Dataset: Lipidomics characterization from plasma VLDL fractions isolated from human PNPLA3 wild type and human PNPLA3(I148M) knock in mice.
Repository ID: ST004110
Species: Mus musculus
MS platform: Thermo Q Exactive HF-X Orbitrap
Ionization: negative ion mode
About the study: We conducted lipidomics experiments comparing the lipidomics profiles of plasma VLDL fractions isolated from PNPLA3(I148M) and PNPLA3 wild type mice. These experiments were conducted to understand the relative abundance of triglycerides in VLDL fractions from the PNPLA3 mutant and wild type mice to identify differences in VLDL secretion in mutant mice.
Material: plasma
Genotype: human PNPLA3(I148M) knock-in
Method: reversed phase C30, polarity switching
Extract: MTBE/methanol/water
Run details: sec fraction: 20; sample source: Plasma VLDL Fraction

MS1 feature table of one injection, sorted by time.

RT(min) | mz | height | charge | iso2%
25.36 | 414.1748 | 7.3e4 | - | -
25.36 | 216.1124 | 6.7e4 | - | -
25.36 | 430.9913 | 6.5e4 | - | -
25.36 | 498.9788 | 6.1e4 | - | -
25.37 | 446.9066 | 2.1e5 | - | -
25.37 | 295.0162 | 2.0e5 | - | -
25.37 | 264.9345 | 2.0e5 | - | -
25.37 | 341.1583 | 1.9e5 | - | -
25.37 | 498.9165 | 1.8e5 | - | -
25.37 | 457.2168 | 1.6e5 | - | -
25.37 | 514.8936 | 1.5e5 | - | -
25.37 | 387.1639 | 1.5e5 | - | -
25.37 | 401.1792 | 1.5e5 | - | -
25.37 | 427.2063 | 1.4e5 | - | -
25.37 | 400.9097 | 1.4e5 | - | -
25.37 | 325.1635 | 1.4e5 | - | -
25.37 | 259.1050 | 1.3e5 | - | -
25.37 | 373.1478 | 1.3e5 | - | -
25.37 | 355.1741 | 1.3e5 | - | -
25.37 | 435.8945 | 1.3e5 | - | -
25.37 | 363.8765 | 1.3e5 | - | -
25.37 | 202.9179 | 1.3e5 | - | -
25.37 | 443.2017 | 1.2e5 | - | -
25.37 | 327.1791 | 1.1e5 | - | -
25.37 | 356.1690 | 1.1e5 | - | -
25.37 | 473.2122 | 1.1e5 | - | -
25.37 | 425.1413 | 1.0e5 | - | -
25.37 | 334.8980 | 9.3e4 | - | -
25.37 | 311.1478 | 9.3e4 | - | -
25.37 | 370.1850 | 9.2e4 | - | -
25.37 | 507.8759 | 9.2e4 | - | -
25.37 | 270.1211 | 9.1e4 | - | -
25.37 | 383.1688 | 8.0e4 | - | -
25.37 | 349.8752 | 7.9e4 | - | -
25.37 | 566.9036 | 7.6e4 | - | -
25.37 | 430.8626 | 7.6e4 | - | -
25.37 | 412.8528 | 7.6e4 | - | -
25.37 | 315.1788 | 7.4e4 | - | -
25.37 | 361.1847 | 7.4e4 | - | -
25.37 | 358.1850 | 5.1e4 | - | -
